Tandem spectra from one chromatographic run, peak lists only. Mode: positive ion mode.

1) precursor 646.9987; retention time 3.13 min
{"m_z": [120.077, 183.146, 195.107, 198.121, 226.117, 230.110, 235.116, 245.125, 266.123, 278.148, 314.133, 323.165, 331.164, 363.143, 363.174, 428.212, 429.213, 643.993],
 "rel": [15, 19, 16, 23, 23, 33, 17, 16, 37, 14, 20, 23, 29, 16, 25, 100, 24, 15]}

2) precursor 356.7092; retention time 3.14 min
{"m_z": [115.087, 120.077, 154.099, 181.089, 183.121, 183.145, 195.122, 201.135, 211.192, 218.137, 223.117, 229.151, 230.155, 240.146, 241.152, 301.163, 337.167, 337.194],
 "rel": [6, 4, 5, 5, 4, 6, 9, 4, 4, 4, 8, 100, 10, 20, 6, 4, 4, 10]}

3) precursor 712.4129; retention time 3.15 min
{"m_z": [138.051, 152.083, 180.078, 183.121, 205.119, 207.128, 227.120, 229.153, 235.114, 244.118, 269.150, 273.070, 308.116, 353.133, 439.237, 597.724, 689.840, 712.415],
 "rel": [5, 5, 6, 15, 5, 8, 6, 11, 5, 7, 5, 5, 7, 5, 8, 6, 5, 100]}

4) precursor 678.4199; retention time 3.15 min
{"m_z": [165.074, 169.136, 199.123, 205.123, 211.179, 226.118, 235.116, 239.175, 244.128, 245.136, 251.144, 266.125, 323.173, 385.172, 395.206, 435.291, 440.244, 678.422],
 "rel": [23, 29, 23, 25, 35, 31, 24, 71, 100, 28, 23, 39, 26, 21, 22, 26, 31, 77]}

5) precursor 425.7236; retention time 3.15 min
{"m_z": [133.060, 196.139, 209.088, 229.100, 229.127, 230.112, 231.112, 243.140, 268.859, 275.115, 311.130, 312.182, 335.165, 352.181, 354.194, 377.082, 411.196, 424.178],
 "rel": [13, 12, 17, 13, 11, 100, 27, 12, 16, 18, 15, 15, 15, 12, 15, 16, 11, 24]}

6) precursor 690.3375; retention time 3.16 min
{"m_z": [120.083, 196.091, 212.141, 235.120, 244.129, 251.143, 252.156, 269.105, 270.118, 296.156, 313.151, 331.156, 363.178, 397.165, 428.210, 429.214, 673.333, 690.340],
 "rel": [32, 29, 32, 48, 26, 26, 29, 61, 31, 40, 26, 88, 31, 35, 100, 36, 48, 29]}

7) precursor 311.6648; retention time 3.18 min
{"m_z": [116.040, 116.070, 120.080, 176.071, 217.129, 235.137, 261.116, 263.149, 294.151],
 "rel": [12, 100, 26, 11, 16, 25, 15, 12, 8]}

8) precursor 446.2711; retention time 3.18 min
{"m_z": [121.088, 181.060, 183.157, 208.070, 217.133, 226.115, 227.102, 228.134, 229.153, 261.165, 326.206, 327.205, 339.214, 340.163, 342.156, 425.256, 436.214, 438.211],
 "rel": [5, 6, 5, 6, 7, 18, 6, 9, 34, 5, 100, 14, 6, 16, 5, 8, 6, 5]}

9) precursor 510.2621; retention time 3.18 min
{"m_z": [104.049, 120.077, 165.105, 166.084, 177.110, 207.120, 229.156, 235.119, 266.113, 267.127, 278.149, 284.137, 296.160, 297.126, 363.183, 377.238, 395.234, 463.154],
 "rel": [65, 68, 24, 100, 21, 21, 51, 42, 25, 25, 24, 36, 24, 62, 40, 23, 28, 25]}

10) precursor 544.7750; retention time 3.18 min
{"m_z": [203.060, 213.093, 220.089, 229.144, 244.172, 252.132, 254.138, 261.117, 263.135, 298.176, 302.144, 306.863, 317.141, 318.132, 334.097, 340.203, 399.184, 480.434],
 "rel": [36, 17, 25, 19, 17, 30, 16, 18, 21, 18, 29, 21, 100, 23, 16, 17, 17, 18]}

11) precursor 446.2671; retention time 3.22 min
{"m_z": [164.103, 166.088, 198.129, 216.143, 227.092, 229.159, 230.163, 243.099, 249.114, 279.215, 283.183, 313.188, 326.206, 327.208, 339.131, 340.158, 343.208, 408.241],
 "rel": [11, 9, 10, 12, 9, 58, 10, 10, 10, 10, 11, 13, 100, 17, 12, 20, 11, 9]}

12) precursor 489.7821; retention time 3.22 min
{"m_z": [173.124, 201.121, 226.116, 229.156, 243.118, 276.156, 326.204, 327.210, 328.218, 340.162, 341.160, 425.250, 426.233, 436.213, 437.214, 453.250, 454.218, 454.250],
 "rel": [20, 22, 24, 48, 5, 4, 100, 18, 6, 19, 5, 7, 5, 6, 6, 18, 4, 5]}

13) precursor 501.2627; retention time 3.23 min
{"m_z": [120.079, 173.126, 185.168, 188.100, 201.117, 213.089, 226.119, 229.150, 230.110, 231.115, 233.123, 248.046, 252.131, 302.152, 337.220, 348.191, 360.118, 390.166],
 "rel": [8, 28, 6, 6, 10, 11, 11, 7, 100, 9, 10, 6, 7, 14, 11, 19, 6, 6]}

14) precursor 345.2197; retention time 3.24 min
{"m_z": [110.070, 111.073, 116.068, 178.132, 183.145, 223.154, 224.154, 229.108, 229.152, 230.156, 233.137, 234.126, 251.147, 252.154, 261.136, 319.205],
 "rel": [29, 5, 3, 5, 6, 30, 6, 4, 100, 18, 7, 7, 58, 9, 4, 4]}

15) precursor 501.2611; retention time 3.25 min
{"m_z": [163.091, 173.129, 185.093, 201.121, 215.142, 226.123, 229.155, 230.112, 231.118, 232.124, 261.119, 326.165, 326.206, 340.163, 348.189, 359.285, 387.200, 400.713],
 "rel": [10, 28, 11, 22, 10, 14, 19, 100, 27, 11, 16, 12, 12, 11, 21, 10, 17, 18]}

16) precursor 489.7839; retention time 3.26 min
{"m_z": [173.128, 174.129, 226.116, 227.128, 229.111, 229.152, 230.158, 243.094, 312.163, 326.206, 327.211, 340.158, 341.159, 408.222, 425.240, 426.238, 453.242, 454.252],
 "rel": [32, 5, 26, 4, 5, 45, 4, 4, 5, 100, 25, 17, 8, 5, 7, 4, 15, 4]}

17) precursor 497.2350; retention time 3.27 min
{"m_z": [116.071, 117.075, 136.072, 173.119, 183.149, 213.107, 229.124, 230.055, 230.088, 261.125, 279.135, 295.089, 321.218, 358.130, 359.131, 376.178, 377.191, 443.175],
 "rel": [100, 5, 17, 6, 7, 5, 5, 7, 6, 6, 6, 5, 5, 11, 7, 6, 5, 7]}

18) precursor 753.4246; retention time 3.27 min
{"m_z": [183.149, 215.138, 244.124, 326.187, 340.157, 409.248, 453.246, 454.247, 523.283, 537.311, 540.278, 545.292, 625.371, 635.346, 638.349, 653.359, 654.366, 655.361],
 "rel": [10, 100, 10, 8, 25, 7, 12, 8, 8, 8, 9, 11, 7, 11, 9, 61, 32, 7]}

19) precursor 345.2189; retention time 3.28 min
{"m_z": [110.073, 116.072, 162.098, 178.132, 183.149, 184.158, 221.140, 223.154, 229.108, 229.152, 230.158, 231.163, 235.121, 251.148, 252.145, 287.184, 319.204, 335.093],
 "rel": [15, 9, 6, 10, 13, 4, 4, 42, 7, 100, 25, 4, 4, 91, 11, 5, 5, 4]}

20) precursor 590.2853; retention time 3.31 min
{"m_z": [141.104, 157.097, 167.082, 169.095, 229.152, 245.077, 250.164, 252.094, 282.311, 332.157, 365.175, 440.253, 462.224, 484.218, 547.278, 575.309, 576.323, 590.292],
 "rel": [45, 28, 38, 50, 100, 30, 56, 36, 29, 37, 51, 28, 82, 35, 30, 55, 29, 88]}

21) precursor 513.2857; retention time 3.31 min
{"m_z": [106.049, 166.084, 171.149, 172.151, 199.145, 217.134, 227.101, 235.113, 236.121, 245.113, 246.126, 341.167, 342.188, 358.186, 414.727, 427.264, 455.262, 472.295],
 "rel": [4, 8, 17, 6, 18, 8, 5, 5, 8, 100, 9, 4, 12, 6, 6, 4, 7, 8]}

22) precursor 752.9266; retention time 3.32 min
{"m_z": [86.096, 183.133, 201.133, 215.134, 218.129, 340.158, 381.243, 391.232, 519.262, 537.284, 545.282, 635.374, 638.354, 641.086, 653.303, 653.361, 654.370, 750.430],
 "rel": [29, 25, 25, 49, 27, 49, 29, 35, 25, 23, 25, 34, 32, 22, 22, 100, 58, 36]}

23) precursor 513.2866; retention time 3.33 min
{"m_z": [120.080, 171.147, 199.141, 217.131, 245.113, 246.114, 247.117, 342.179, 373.171, 414.212, 455.265],
 "rel": [3, 11, 17, 4, 100, 11, 3, 11, 4, 5, 7]}

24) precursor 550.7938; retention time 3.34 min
{"m_z": [183.149, 213.083, 217.132, 230.112, 231.114, 235.140, 236.143, 240.170, 245.123, 252.135, 261.121, 263.139, 337.221, 360.185, 365.221, 399.208, 507.261],
 "rel": [6, 7, 3, 100, 12, 8, 4, 5, 5, 5, 3, 11, 9, 5, 10, 4, 3]}

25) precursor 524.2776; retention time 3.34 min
{"m_z": [171.145, 172.148, 198.121, 199.141, 217.134, 226.088, 244.136, 245.119, 267.110, 352.202, 368.970, 425.202, 425.708, 426.212, 449.254, 464.191, 480.261, 509.240],
 "rel": [53, 67, 26, 100, 25, 31, 23, 26, 23, 26, 29, 72, 26, 32, 23, 25, 26, 45]}

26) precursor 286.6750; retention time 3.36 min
{"m_z": [86.094, 98.056, 120.081, 121.084, 132.101, 167.120, 169.132, 170.134, 171.146, 180.100, 195.114, 197.124, 217.130, 244.142, 245.126, 266.185, 279.123, 279.168],
 "rel": [36, 9, 37, 11, 88, 19, 60, 11, 10, 16, 22, 100, 22, 9, 12, 15, 11, 11]}

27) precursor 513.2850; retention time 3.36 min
{"m_z": [86.096, 116.069, 120.076, 148.059, 171.146, 199.147, 200.149, 217.130, 245.113, 246.118, 247.117, 342.185, 358.188, 375.229, 427.269, 455.264, 456.266, 472.293],
 "rel": [5, 5, 8, 6, 21, 19, 9, 10, 100, 20, 5, 10, 4, 4, 10, 7, 4, 5]}

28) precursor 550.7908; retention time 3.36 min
{"m_z": [133.060, 183.150, 213.084, 217.132, 218.128, 230.112, 231.115, 235.142, 236.151, 240.170, 245.130, 252.138, 263.139, 337.222, 360.197, 365.181, 365.218, 507.261],
 "rel": [4, 6, 12, 11, 5, 100, 16, 13, 5, 4, 15, 10, 15, 19, 5, 5, 12, 8]}

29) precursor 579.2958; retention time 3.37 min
{"m_z": [162.099, 171.081, 183.098, 229.150, 230.163, 255.148, 288.114, 298.138, 301.111, 318.134, 319.163, 324.098, 326.210, 356.095, 357.245, 381.067, 396.184, 576.356],
 "rel": [21, 23, 22, 100, 40, 23, 36, 30, 26, 29, 23, 22, 47, 28, 25, 21, 23, 24]}

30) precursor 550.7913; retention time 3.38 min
{"m_z": [116.070, 120.080, 183.147, 213.088, 217.131, 230.112, 231.114, 235.136, 240.170, 245.127, 251.101, 263.137, 337.225, 365.218, 376.186, 399.200, 507.267, 534.702],
 "rel": [11, 6, 11, 5, 7, 100, 9, 18, 9, 6, 4, 14, 8, 12, 6, 6, 10, 5]}

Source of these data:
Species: Staphylococcus aureus
Mass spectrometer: maXis
Study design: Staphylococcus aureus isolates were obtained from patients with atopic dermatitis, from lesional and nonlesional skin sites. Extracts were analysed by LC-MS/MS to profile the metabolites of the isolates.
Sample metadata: clinical group: atopic dermatitis; material: bacterial isolate extract; extract: ethyl acetate/methanol 50/50, SPE Oasis HLB
Project: Staphylococcus aureus with Solid Phase Extraction
